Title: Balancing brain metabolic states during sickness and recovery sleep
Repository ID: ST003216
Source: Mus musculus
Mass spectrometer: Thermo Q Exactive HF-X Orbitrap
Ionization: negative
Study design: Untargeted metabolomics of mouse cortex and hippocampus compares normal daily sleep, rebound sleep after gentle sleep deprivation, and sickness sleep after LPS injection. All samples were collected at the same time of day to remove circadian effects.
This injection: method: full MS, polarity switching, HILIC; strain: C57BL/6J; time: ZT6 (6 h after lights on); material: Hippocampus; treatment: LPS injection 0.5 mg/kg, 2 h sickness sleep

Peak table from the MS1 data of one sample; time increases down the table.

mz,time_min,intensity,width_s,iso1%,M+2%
219.1753,18.49,3.2e6,32,-,-
171.1391,18.49,1.7e6,16,-,-
176.9607,18.49,1.5e6,11,-,-
129.0920,18.51,2.5e6,8,-,-
196.9385,18.51,1.9e6,41,-,-
93.0345,18.53,4.0e6,19,-,-
143.1076,18.53,3.3e6,10,-,-
87.0451,18.53,3.1e6,16,-,-
73.0294,18.53,2.0e6,10,-,-
174.9524,18.53,1.0e6,15,-,-
101.0607,18.55,4.2e6,10,-,-
138.0195,18.55,3.7e6,5,-,-
196.8948,18.55,3.1e5,144,-,-
790.8317,18.55,2.6e5,77,-,-
152.0352,18.57,5.7e5,85,-,-
78.9590,18.59,3.1e6,15,-,-
174.0408,18.61,2.1e6,12,-,-
174.9522,18.61,1.1e6,28,-,-
156.9425,18.61,3.1e5,16,-,-
350.9079,18.61,2.8e5,38,-,-
121.0294,18.63,4.1e6,11,-,-
179.0560,18.63,1.2e6,37,-,-
174.9636,18.63,3.0e5,20,-,-
89.0244,18.66,1.0e6,9,5,-
116.9642,18.66,2.9e5,18,-,-
176.9607,18.68,1.5e6,11,-,-
878.8142,18.68,3.6e5,34,-,-
73.0294,18.70,1.9e6,9,-,-
94.9929,18.70,6.5e5,15,-,-
129.0920,18.72,2.2e6,5,-,-
272.8875,18.72,4.6e5,147,-,-
94.9805,18.74,4.1e6,5,-,-
156.9424,18.74,2.9e5,17,-,-
138.0196,18.78,3.5e6,10,-,-
275.8819,18.78,9.5e5,150,-,-
115.0399,18.78,9.3e5,61,-,-
83.0250,18.78,5.6e5,34,-,-
106.0410,18.78,5.5e5,23,-,-
156.9425,18.78,3.1e5,23,-,-
93.0345,18.80,4.0e6,8,-,-
